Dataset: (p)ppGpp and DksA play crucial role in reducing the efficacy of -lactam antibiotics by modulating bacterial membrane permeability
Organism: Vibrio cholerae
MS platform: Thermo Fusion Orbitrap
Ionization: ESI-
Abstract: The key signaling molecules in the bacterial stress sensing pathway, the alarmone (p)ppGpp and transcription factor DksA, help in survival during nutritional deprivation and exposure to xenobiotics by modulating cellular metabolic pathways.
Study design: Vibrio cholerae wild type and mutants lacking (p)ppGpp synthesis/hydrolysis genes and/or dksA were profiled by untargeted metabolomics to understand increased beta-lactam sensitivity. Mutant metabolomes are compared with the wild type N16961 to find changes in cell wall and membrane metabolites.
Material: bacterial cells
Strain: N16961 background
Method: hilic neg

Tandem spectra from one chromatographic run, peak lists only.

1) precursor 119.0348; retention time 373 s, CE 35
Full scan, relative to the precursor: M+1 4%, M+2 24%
Peak m/z	I(rel)
59.014	1.000

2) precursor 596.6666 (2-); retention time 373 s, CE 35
Peak m/z	I(rel)
78.959	1.000
88.040	0.085
96.969	0.206
111.020	0.231
127.050	0.067
128.034	0.057
158.925	0.598
176.936	0.122
272.957	0.300
273.960	0.051
305.018	0.140
323.028	0.180
324.031	0.058
384.984	0.234
385.987	0.062
402.994	0.560
403.998	0.125
404.999	0.052
442.193	0.139
443.201	0.090
587.157	0.110
587.659	0.061
596.665	0.683
603.262	0.139
604.265	0.175
788.331	0.080
789.333	0.144
790.336	0.051

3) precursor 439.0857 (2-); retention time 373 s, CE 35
Peak m/z	I(rel)
78.959	1.000
96.960	0.093
96.969	0.680
111.019	0.172
128.035	0.381
138.980	0.092
142.050	0.061
158.925	0.338
160.061	0.108
168.831	0.049
171.006	0.122
211.001	0.186
223.229	0.047
229.012	0.296
245.114	0.053
272.958	0.094
289.103	0.074
305.017	0.056
307.001	0.047
323.028	0.162
345.131	0.064
384.984	0.107
388.367	0.047
402.994	0.341
439.086	0.105
471.595	0.046
474.174	0.058
659.320	0.048

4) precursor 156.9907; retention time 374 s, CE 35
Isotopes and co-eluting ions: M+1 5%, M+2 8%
Peak m/z	I(rel)
59.014	1.000

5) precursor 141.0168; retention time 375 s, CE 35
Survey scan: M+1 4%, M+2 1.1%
Peak m/z	I(rel)
59.014	1.000

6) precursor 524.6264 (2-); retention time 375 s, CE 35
Peak m/z	I(rel)
78.959	0.652
96.969	0.177
111.020	0.202
127.087	0.038
128.035	0.299
128.071	0.134
158.925	0.412
171.077	0.075
176.936	0.077
189.088	0.686
272.957	0.270
282.109	0.052
300.119	0.245
301.123	0.046
305.018	0.102
323.028	0.156
384.984	0.293
402.964	0.043
402.994	0.808
403.997	0.073
461.188	0.107
515.620	0.215
516.123	0.055
524.626	1.000
628.245	0.072
646.257	0.271
647.263	0.057
860.161	0.048

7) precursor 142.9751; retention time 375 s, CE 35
Peak m/z	I(rel)
59.014	1.000
78.958	0.038

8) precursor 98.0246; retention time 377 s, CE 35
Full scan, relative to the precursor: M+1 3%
Peak m/z	I(rel)
78.959	1.000
98.024	0.064

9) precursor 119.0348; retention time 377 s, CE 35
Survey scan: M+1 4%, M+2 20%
Peak m/z	I(rel)
59.014	1.000

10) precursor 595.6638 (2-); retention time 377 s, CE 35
Peak m/z	I(rel)
52.530	0.037
68.271	0.037
78.959	0.567
78.998	0.042
96.969	0.123
103.876	0.038
111.019	0.127
123.238	0.039
127.051	0.046
158.925	0.271
159.077	0.041
176.936	0.060
229.349	0.037
272.957	0.150
305.018	0.087
323.027	0.086
362.051	0.056
362.089	0.038
384.985	0.178
402.994	0.364
420.407	0.038
442.195	0.096
461.211	0.040
586.658	0.090
595.663	1.000
603.262	0.111
788.331	0.116
789.334	0.051

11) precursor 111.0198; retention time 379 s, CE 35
Peak m/z	I(rel)
56.902	0.153
78.959	1.000
81.903	0.144
104.897	0.154
111.019	0.460

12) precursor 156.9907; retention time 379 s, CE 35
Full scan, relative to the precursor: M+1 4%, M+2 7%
Peak m/z	I(rel)
59.014	1.000
78.959	0.056
96.969	0.036

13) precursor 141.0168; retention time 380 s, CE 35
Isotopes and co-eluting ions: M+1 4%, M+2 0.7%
Peak m/z	I(rel)
59.014	1.000

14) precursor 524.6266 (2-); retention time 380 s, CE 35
Peak m/z	I(rel)
62.182	0.163
78.959	0.780
81.752	0.180
96.969	0.278
98.333	0.209
128.035	0.298
158.925	0.305
189.088	0.685
200.838	0.212
206.490	0.176
241.189	0.208
272.957	0.359
300.120	0.193
323.027	0.205
325.881	0.194
354.711	0.178
402.995	0.960
416.096	0.179
524.626	1.000
586.125	0.187
777.691	0.226
787.633	0.203
891.906	0.192
905.666	0.205
1030.135	0.207

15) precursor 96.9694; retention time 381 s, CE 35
Peak m/z	I(rel)
78.959	1.000
96.969	0.052

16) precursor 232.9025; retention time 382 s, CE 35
Peak m/z	I(rel)
59.013	0.062
78.959	0.813
96.969	1.000

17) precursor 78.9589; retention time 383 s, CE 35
Peak m/z	I(rel)
52.701	0.011
54.052	0.009
62.063	0.009
62.964	0.056
73.061	0.009
78.959	1.000

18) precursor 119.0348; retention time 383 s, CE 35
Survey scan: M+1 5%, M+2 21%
Peak m/z	I(rel)
59.014	1.000

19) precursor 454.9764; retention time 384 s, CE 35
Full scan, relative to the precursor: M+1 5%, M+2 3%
Peak m/z	I(rel)
78.959	0.137
96.969	0.679
138.980	0.041
199.001	0.069
259.022	1.000
356.998	0.036

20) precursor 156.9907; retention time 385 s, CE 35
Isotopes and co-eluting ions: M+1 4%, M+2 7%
Peak m/z	I(rel)
59.014	1.000
78.959	0.051

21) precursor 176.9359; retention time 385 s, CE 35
Peak m/z	I(rel)
59.013	0.059
78.959	1.000
158.925	0.100
176.935	0.053

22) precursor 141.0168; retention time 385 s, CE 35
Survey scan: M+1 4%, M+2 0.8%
Peak m/z	I(rel)
59.014	1.000

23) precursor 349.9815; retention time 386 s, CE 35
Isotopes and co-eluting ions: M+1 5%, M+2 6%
Peak m/z	I(rel)
78.959	0.427
96.969	0.078
140.011	0.494
152.995	0.185
214.048	1.000

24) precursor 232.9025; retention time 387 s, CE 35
Peak m/z	I(rel)
59.013	0.075
78.959	0.709
96.969	1.000

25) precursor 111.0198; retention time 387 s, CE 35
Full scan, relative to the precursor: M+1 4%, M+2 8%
Peak m/z	I(rel)
78.958	0.806
85.039	0.312
85.114	0.291
111.019	1.000

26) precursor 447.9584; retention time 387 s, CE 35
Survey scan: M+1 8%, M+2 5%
Peak m/z	I(rel)
78.959	0.100
89.985	0.031
96.969	0.108
140.011	0.197
152.995	0.050
214.048	1.000
443.037	0.034

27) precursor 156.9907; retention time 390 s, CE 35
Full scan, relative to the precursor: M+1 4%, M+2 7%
Peak m/z	I(rel)
59.014	1.000

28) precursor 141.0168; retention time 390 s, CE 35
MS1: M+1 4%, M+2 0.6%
Peak m/z	I(rel)
59.014	1.000

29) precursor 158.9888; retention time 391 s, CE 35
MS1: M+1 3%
Peak m/z	I(rel)
59.014	1.000
60.017	0.030
61.018	0.066

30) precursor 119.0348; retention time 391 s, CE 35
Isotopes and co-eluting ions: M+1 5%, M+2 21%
Peak m/z	I(rel)
59.014	1.000

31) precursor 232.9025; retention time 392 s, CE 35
Peak m/z	I(rel)
59.013	0.073
78.959	0.761
96.969	1.000

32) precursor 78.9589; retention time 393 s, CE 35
Peak m/z	I(rel)
57.257	0.039
62.964	0.037
67.666	0.041
68.417	0.035
69.767	0.033
78.959	1.000

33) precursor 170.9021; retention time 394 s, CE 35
Peak m/z	I(rel)
71.005	0.030
78.959	1.000
96.969	0.350

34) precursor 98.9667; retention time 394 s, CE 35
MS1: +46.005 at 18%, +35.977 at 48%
Peak m/z	I(rel)
59.013	0.313
60.993	1.000
65.972	0.187
78.959	0.379
80.963	0.637

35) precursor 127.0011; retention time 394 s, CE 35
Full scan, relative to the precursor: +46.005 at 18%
Peak m/z	I(rel)
59.014	1.000
75.064	0.069
81.883	0.075
98.007	0.072
105.082	0.062
120.109	0.073

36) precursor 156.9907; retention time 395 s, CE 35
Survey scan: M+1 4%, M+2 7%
Peak m/z	I(rel)
59.014	1.000

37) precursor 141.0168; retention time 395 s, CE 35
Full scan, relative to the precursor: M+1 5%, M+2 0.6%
Peak m/z	I(rel)
59.014	1.000

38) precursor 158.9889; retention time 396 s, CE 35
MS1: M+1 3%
Peak m/z	I(rel)
59.014	1.000
61.018	0.037

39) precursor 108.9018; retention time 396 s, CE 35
Peak m/z	I(rel)
55.317	0.926
62.610	0.917
62.928	1.000
65.319	0.805

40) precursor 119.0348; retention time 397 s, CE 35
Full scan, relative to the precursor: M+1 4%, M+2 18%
Peak m/z	I(rel)
59.014	1.000

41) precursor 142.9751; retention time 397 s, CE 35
Peak m/z	I(rel)
59.014	1.000
78.959	0.062
80.916	0.046
96.969	0.045

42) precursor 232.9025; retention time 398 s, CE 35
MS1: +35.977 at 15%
Peak m/z	I(rel)
50.048	0.054
59.013	0.173
78.959	0.755
96.969	1.000
173.056	0.045
174.200	0.048

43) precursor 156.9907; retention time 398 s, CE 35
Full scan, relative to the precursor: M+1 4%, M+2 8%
Peak m/z	I(rel)
59.014	1.000

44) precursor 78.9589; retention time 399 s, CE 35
Peak m/z	I(rel)
62.964	0.100
67.966	0.056
69.347	0.058
78.959	1.000

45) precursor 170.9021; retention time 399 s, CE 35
Peak m/z	I(rel)
51.066	0.034
78.959	1.000
96.969	0.469
106.073	0.043
137.099	0.041
138.109	0.035

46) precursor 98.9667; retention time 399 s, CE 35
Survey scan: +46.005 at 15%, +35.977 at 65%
Peak m/z	I(rel)
50.914	0.164
59.013	0.260
60.993	1.000
75.918	0.146
78.959	0.196
80.963	0.300
88.065	0.206
90.097	0.176

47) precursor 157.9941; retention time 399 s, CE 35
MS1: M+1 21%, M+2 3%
Peak m/z	I(rel)
59.014	1.000
60.017	0.267

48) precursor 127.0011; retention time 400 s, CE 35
Peak m/z	I(rel)
50.600	0.081
51.293	0.086
53.628	0.092
59.014	1.000
63.612	0.088
71.225	0.086
72.181	0.081
82.234	0.080
97.223	0.080
102.726	0.108
113.024	0.086

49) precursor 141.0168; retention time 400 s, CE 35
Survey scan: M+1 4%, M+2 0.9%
Peak m/z	I(rel)
59.014	1.000

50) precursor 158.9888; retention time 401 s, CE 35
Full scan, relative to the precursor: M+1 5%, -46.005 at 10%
Peak m/z	I(rel)
59.014	1.000
60.017	0.035
61.018	0.050

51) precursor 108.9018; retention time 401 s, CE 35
Peak m/z	I(rel)
52.625	0.894
53.950	0.848
55.305	0.903
72.315	0.957
74.221	0.927
75.889	1.000
84.341	0.874
92.247	0.933
94.435	0.834
